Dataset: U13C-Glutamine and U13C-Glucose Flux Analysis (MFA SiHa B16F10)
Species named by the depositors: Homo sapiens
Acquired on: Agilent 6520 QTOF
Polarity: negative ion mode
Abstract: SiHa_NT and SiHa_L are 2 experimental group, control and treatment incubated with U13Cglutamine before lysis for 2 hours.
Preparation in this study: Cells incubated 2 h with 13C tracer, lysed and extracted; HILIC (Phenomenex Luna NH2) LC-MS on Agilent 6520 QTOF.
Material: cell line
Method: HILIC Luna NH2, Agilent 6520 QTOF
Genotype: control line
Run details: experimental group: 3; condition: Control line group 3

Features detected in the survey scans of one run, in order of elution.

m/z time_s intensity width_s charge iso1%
345.116 429 1.4e3 10 - -
217.065 429 1.2e3 25 - -
941.650 430 1.3e3 34 - -
205.116 430 1.1e3 31 - -
602.543 432 1.8e3 38 1 43
359.117 432 1.7e3 53 - -
810.526 433 2.1e3 54 - -
606.558 433 1.4e3 43 - -
212.075 433 1.2e3 12 - -
823.584 433 1.1e3 48 - -
354.853 433 1.1e3 52 - -
381.108 435 2.4e3 32 - -
477.164 435 1.1e3 31 - -
93.034 436 1.9e3 77 - -
328.066 437 1.4e3 46 - -
202.105 437 1.1e3 5 - -
480.171 437 1.1e3 65 - -
474.058 437 1.1e3 40 - -
784.513 438 2.5e3 26 1 57
811.528 438 1.5e3 45 - -
437.172 438 1.3e3 12 - -
281.248 438 1.2e3 71 - -
272.100 439 1.7e3 88 - -
600.533 439 1.2e3 28 - -
759.503 440 2.5e3 29 - -
448.303 440 2.1e3 32 - -
343.036 440 1.9e3 43 - -
227.200 441 2.4e3 118 - -
619.432 441 1.9e3 28 - -
885.585 442 2.1e3 54 - -
846.594 442 2.0e3 12 - -
479.173 442 1.8e3 58 - -
624.451 442 1.7e3 29 1 33
241.976 442 1.2e3 18 - -
120.039 444 2.7e3 29 - -
174.103 444 2.3e3 25 - -
237.090 444 1.6e3 5 - -
691.981 444 1.6e3 6 - -
119.135 444 1.5e3 5 - -
620.438 444 1.2e3 34 - -
212.078 445 1.3e3 14 - -
622.447 445 1.3e3 29 - -
147.064 445 1.1e3 13 - -
185.076 446 1.3e3 35 - -
386.817 446 1.2e3 51 - -
158.081 447 2.2e3 39 - -
345.109 447 1.2e3 15 - -
616.429 448 3.8e3 34 1 50
182.071 449 3.1e3 71 - -
172.097 449 2.4e3 27 - -
522.036 451 1.1e3 8 - -
837.546 452 2.8e3 54 1 46
177.037 452 2.6e3 29 - -
174.953 453 1.1e3 7 - -
846.599 455 2.2e3 72 - -
522.032 455 1.6e3 23 - -
487.078 455 1.2e3 19 - -
281.249 455 1.1e3 26 - -
166.019 456 1.9e3 8 - -
286.098 456 1.5e3 109 - -
734.489 457 1.1e3 33 - -
148.041 459 1.3e3 21 - -
401.944 459 1.2e3 21 - -
265.044 460 2.2e3 8 - -
479.175 460 1.4e3 7 - -
121.029 461 2.5e3 32 - -
822.576 462 1.4e3 14 - -
262.068 463 1.6e3 22 - -
381.109 463 1.5e3 25 - -
284.267 463 1.2e3 30 - -
479.171 464 1.4e3 24 - -
477.161 465 1.2e3 21 - -
718.525 466 1.2e3 26 1 43
321.104 467 1.3e3 29 - -
288.974 469 1.1e3 15 - -
848.550 471 2.7e3 34 1 62
177.032 471 2.1e3 16 - -
772.516 471 1.9e3 30 - -
910.604 471 1.8e3 62 - -
466.169 472 1.1e3 24 - -
120.040 473 1.7e3 27 - -
898.074 473 1.5e3 39 - -
539.002 473 1.2e3 43 - -
841.541 473 1.2e3 45 - -
773.528 474 1.7e3 39 - -
147.063 475 2.6e3 35 - -
374.035 477 3.6e3 44 - -
746.503 477 2.6e3 38 - -
850.560 477 2.0e3 51 1 45
1021.091 477 1.5e3 36 - -
235.178 477 1.5e3 30 - -
419.958 477 1.5e3 24 - -
745.545 477 1.2e3 61 - -
168.022 478 1.6e3 29 - -
798.530 478 1.4e3 29 - -
800.538 478 1.3e3 8 - -
792.557 478 1.1e3 10 - -
1124.125 479 1.5e3 21 - -
141.015 479 1.3e3 66 - -
284.265 479 1.2e3 18 - -
773.058 480 1.9e3 39 - -
824.550 480 1.7e3 64 - -
118.147 480 1.2e3 15 - -
259.093 480 1.2e3 12 - -
537.005 481 2.9e3 54 1 19
272.999 481 2.9e3 66 - -
626.061 481 2.8e3 34 - -
999.109 481 2.2e3 26 - -
625.065 481 1.9e3 33 - -
747.509 481 1.6e3 34 - -
401.945 481 1.4e3 32 - -
1001.107 481 1.2e3 26 1 31
734.499 481 1.1e3 16 - -
787.035 482 1.7e3 29 - -
120.040 482 1.2e3 4 - -
407.153 482 1.1e3 16 - -
876.091 483 3.4e3 30 - -
79.956 483 3.0e3 50 - -
134.059 483 2.8e3 38 - -
169.060 483 1.7e3 40 - -
396.017 483 1.6e3 43 - -
793.043 483 1.6e3 51 - -
434.126 483 1.2e3 24 - -
223.042 483 1.1e3 6 - -
177.035 484 1.6e3 9 - -
724.525 484 1.5e3 72 1 66
256.233 484 1.1e3 35 - -
918.057 484 1.1e3 30 1 38
502.048 485 1.2e3 37 - -
646.045 486 3.2e3 44 - -
120.046 486 1.4e3 7 - -
255.006 486 1.3e3 37 - -
304.133 486 1.3e3 14 - -
909.600 488 3.4e3 63 - -
744.547 488 2.4e3 104 - -
330.121 488 1.6e3 19 - -
867.563 489 1.7e3 41 - -
558.986 489 1.2e3 67 - -
196.026 490 2.7e3 44 - -
419.963 490 1.3e3 16 - -
851.565 490 1.1e3 31 - -
215.061 491 1.3e3 9 - -
859.616 491 1.1e3 49 - -
345.091 492 1.7e3 11 - -
877.626 492 1.2e3 25 1 66
543.013 493 2.5e3 63 - -
903.642 493 1.1e3 34 1 46
259.091 494 2.0e3 15 - -
833.601 494 1.7e3 60 1 42
200.050 494 1.1e3 23 - -
265.144 495 3.8e3 121 1 18
417.999 495 2.6e3 74 - -
131.082 497 1.7e3 17 - -
164.068 497 1.3e3 33 - -
215.049 498 1.4e3 6 - -
120.041 498 1.4e3 17 - -
734.512 500 1.2e3 22 - -
178.007 504 1.3e3 7 - -
276.048 506 1.2e3 17 - -
183.960 507 2.1e3 26 - -
304.063 507 2.0e3 15 - -
825.552 507 1.2e3 68 - -
574.491 508 2.8e3 64 - -
797.550 508 1.9e3 62 - -
176.038 509 2.4e3 13 - -
521.109 509 1.6e3 59 - -
776.549 509 1.5e3 16 - -
328.150 509 1.1e3 25 - -
171.136 510 1.1e3 48 - -
248.043 511 2.0e3 13 - -
125.001 512 3.9e3 11 - -
821.566 514 3.5e3 42 - -
232.921 514 1.4e3 33 - -
575.492 515 1.2e3 61 - -
796.548 516 3.4e3 79 - -
822.562 516 3.0e3 48 1 63
750.541 517 2.4e3 70 - -
263.052 517 1.5e3 23 - -
276.048 517 1.5e3 14 - -
465.159 517 1.1e3 27 - -
769.546 517 1.1e3 97 - -
445.210 518 1.4e3 16 - -
289.062 518 1.2e3 19 - -
312.907 518 1.1e3 27 - -
204.064 519 1.4e3 13 - -
330.921 519 1.3e3 16 - -
196.022 519 1.1e3 28 - -
795.549 520 3.6e3 63 - -
444.132 520 1.8e3 29 - -
520.109 520 1.2e3 64 - -
341.027 521 1.4e3 28 - -
576.493 521 1.3e3 57 - -
275.050 521 1.1e3 8 - -
220.052 522 1.5e3 19 - -
343.096 522 1.1e3 26 - -
684.592 524 1.7e3 74 - -
768.545 525 2.2e3 97 - -
279.038 526 1.5e3 35 - -
220.054 526 1.2e3 10 - -
304.059 528 2.3e3 41 - -
132.007 528 1.5e3 10 - -
176.006 529 3.4e3 48 - -
330.089 529 1.9e3 18 - -
637.207 529 1.7e3 95 - -
227.197 529 1.3e3 19 - -
190.041 529 1.1e3 8 - -
124.104 529 1.1e3 18 - -
178.042 530 1.8e3 11 - -
751.544 530 1.6e3 68 - -
846.574 530 1.4e3 14 - -
329.090 531 2.5e3 30 - -
801.547 531 2.1e3 57 - -
444.134 531 1.7e3 8 - -
809.564 531 1.2e3 30 - -
178.003 532 1.8e3 11 - -
234.076 532 1.4e3 26 - -
435.081 532 1.2e3 4 - -
227.196 534 1.3e3 23 - -
347.085 535 2.7e3 43 - -
120.044 535 1.8e3 42 - -
776.548 536 2.2e3 66 1 47
754.549 536 1.8e3 82 - -
178.045 536 1.2e3 10 - -
300.026 536 1.1e3 6 - -
231.131 536 1.1e3 75 - -
331.097 537 2.0e3 18 - -
316.060 537 1.5e3 33 - -
231.128 537 1.1e3 8 - -
682.585 538 2.2e3 98 - -
327.025 539 3.0e3 56 1 26
519.109 539 2.3e3 72 - -
778.559 539 1.8e3 55 - -
276.045 540 1.9e3 25 - -
702.532 540 1.6e3 77 - -
804.597 540 1.5e3 60 - -
346.088 540 1.3e3 26 - -
369.239 541 2.9e3 88 - -
727.545 541 2.3e3 88 1 45
444.132 541 2.1e3 17 - -
245.092 542 3.2e3 32 - -
288.064 542 2.8e3 83 - -
305.071 542 1.1e3 14 - -
302.063 543 1.3e3 41 - -
683.586 543 1.3e3 66 - -
217.065 544 2.0e3 22 - -
636.209 544 1.6e3 100 - -
402.133 544 1.1e3 57 - -
391.118 545 1.6e3 16 - -
290.064 545 1.3e3 85 - -
347.088 546 2.9e3 44 - -
826.559 546 1.8e3 81 - -
303.072 546 1.1e3 19 - -
275.049 546 1.1e3 55 - -
306.070 547 1.3e3 29 - -
635.207 548 2.8e3 93 - -
422.102 548 1.3e3 11 - -
317.088 548 1.1e3 14 - -
250.049 549 1.1e3 10 - -
234.077 550 1.4e3 18 - -
341.029 550 1.1e3 15 - -
304.061 551 2.2e3 15 - -
405.145 551 1.7e3 43 - -
307.105 551 1.6e3 54 - -
309.086 551 1.3e3 5 - -
222.115 551 1.3e3 8 - -
215.067 552 3.7e3 33 - -
176.037 552 1.6e3 11 - -
289.058 552 1.2e3 9 - -
220.071 553 1.8e3 20 - -
571.494 554 2.2e3 67 1 55
286.098 554 2.1e3 20 - -
176.040 554 1.4e3 8 - -
232.920 554 1.1e3 21 - -
316.063 555 1.7e3 16 - -
252.084 555 1.4e3 27 - -
346.093 555 1.2e3 21 - -
389.120 556 3.6e3 94 - -
132.010 557 3.2e3 48 - -
388.132 557 2.3e3 9 - -
557.199 557 1.8e3 66 - -
333.102 558 1.3e3 26 - -
374.138 558 1.1e3 13 - -
402.141 558 1.1e3 8 - -
373.123 559 1.3e3 57 - -
312.095 560 1.9e3 28 - -
187.039 560 1.2e3 19 - -
120.043 561 1.4e3 24 - -
291.995 562 1.2e3 28 - -
277.053 562 1.2e3 8 - -
303.075 562 1.1e3 15 - -
270.973 563 2.0e3 9 - -
846.528 563 1.6e3 6 - -
198.954 563 1.4e3 9 - -
276.930 563 1.3e3 19 - -
332.916 564 2.0e3 12 - -
317.094 564 1.9e3 24 - -
444.137 565 1.6e3 26 - -
551.179 565 1.3e3 32 - -
143.044 566 2.4e3 41 - -
327.030 566 2.3e3 9 - -
222.116 566 1.3e3 11 - -
326.035 566 1.3e3 35 - -
276.048 567 1.9e3 37 - -
187.105 567 1.4e3 43 - -
196.009 567 1.1e3 13 - -
464.298 568 1.5e3 36 - -
827.560 568 1.1e3 53 - -
405.146 569 1.5e3 8 - -
271.152 569 1.1e3 50 - -
313.098 569 1.1e3 6 - -
539.142 569 1.1e3 23 - -
420.144 569 1.1e3 35 - -
330.082 570 2.3e3 50 - -
220.072 570 1.6e3 7 - -
192.061 570 1.6e3 21 - -
191.031 570 1.5e3 38 - -
331.916 570 1.3e3 8 - -
180.062 570 1.3e3 8 - -
263.052 571 2.8e3 62 - -
316.062 571 1.6e3 8 - -
415.170 571 1.1e3 20 - -
304.069 572 2.1e3 17 - -
390.125 572 1.8e3 62 - -
120.038 572 1.4e3 12 - -
519.114 572 1.3e3 6 - -
111.055 572 1.1e3 32 - -
422.108 573 1.4e3 44 - -
415.165 573 1.4e3 25 - -
279.038 574 2.1e3 50 - -
334.058 574 1.4e3 7 - -
809.569 575 1.9e3 57 - -
756.552 575 1.4e3 81 - -
262.056 575 1.2e3 46 - -
176.039 575 1.1e3 15 - -
329.092 576 3.2e3 51 - -
331.102 576 3.0e3 49 - -
314.904 576 2.1e3 27 - -
422.113 576 1.2e3 8 - -
180.065 576 1.1e3 11 - -
257.923 577 2.8e3 31 - -
316.065 577 1.6e3 7 - -
289.061 577 1.4e3 21 - -
203.055 577 1.2e3 13 - -
402.139 577 1.2e3 26 - -
816.603 578 3.2e3 39 1 49
265.147 578 2.4e3 32 - -
217.059 578 1.8e3 9 - -
730.544 578 1.6e3 74 1 50
248.044 579 2.7e3 28 - -
276.932 579 2.3e3 23 - -
302.062 579 1.8e3 33 - -
260.918 579 1.8e3 22 - -
372.133 579 1.6e3 30 - -
336.897 579 1.5e3 35 - -
380.909 579 1.3e3 7 - -
198.952 580 2.5e3 22 - -
232.922 580 2.2e3 35 - -
329.921 580 1.7e3 30 - -
311.910 580 1.3e3 23 - -
431.178 580 1.2e3 9 - -
346.094 580 1.1e3 18 - -
375.132 580 1.1e3 10 - -
328.149 581 2.4e3 40 - -
210.930 581 2.2e3 52 - -
327.031 581 1.8e3 10 - -
810.557 581 1.5e3 76 - -
305.068 581 1.2e3 7 - -
259.919 582 2.5e3 25 - -
391.122 582 1.7e3 23 - -
222.113 582 1.6e3 26 - -
444.133 582 1.6e3 17 - -
846.546 582 1.4e3 22 - -
374.134 582 1.2e3 51 - -
326.100 582 1.1e3 5 - -
380.903 582 1.1e3 31 - -
388.129 583 3.0e3 54 - -
806.587 583 2.2e3 91 1 54
313.907 583 1.2e3 29 - -
217.114 584 2.1e3 31 - -
392.960 585 1.7e3 18 - -
286.927 585 1.2e3 18 - -
999.922 586 3.7e3 4 - -
1001.920 586 3.7e3 6 - -
808.566 586 3.4e3 66 - -
815.562 586 2.8e3 54 - -
395.969 586 1.7e3 23 - -
289.944 586 1.6e3 18 - -
968.000 586 1.6e3 13 - -
855.978 586 1.5e3 22 - -
394.971 586 1.4e3 16 - -
364.124 586 1.3e3 39 - -
1033.988 586 1.3e3 9 - -
274.984 586 1.2e3 19 - -
377.956 586 1.1e3 15 - -
880.018 586 1.1e3 28 - -
423.100 586 1.1e3 6 - -
286.932 587 1.5e3 8 - -
196.009 588 2.6e3 9 - -
326.106 588 1.7e3 11 - -
280.080 588 1.6e3 15 - -
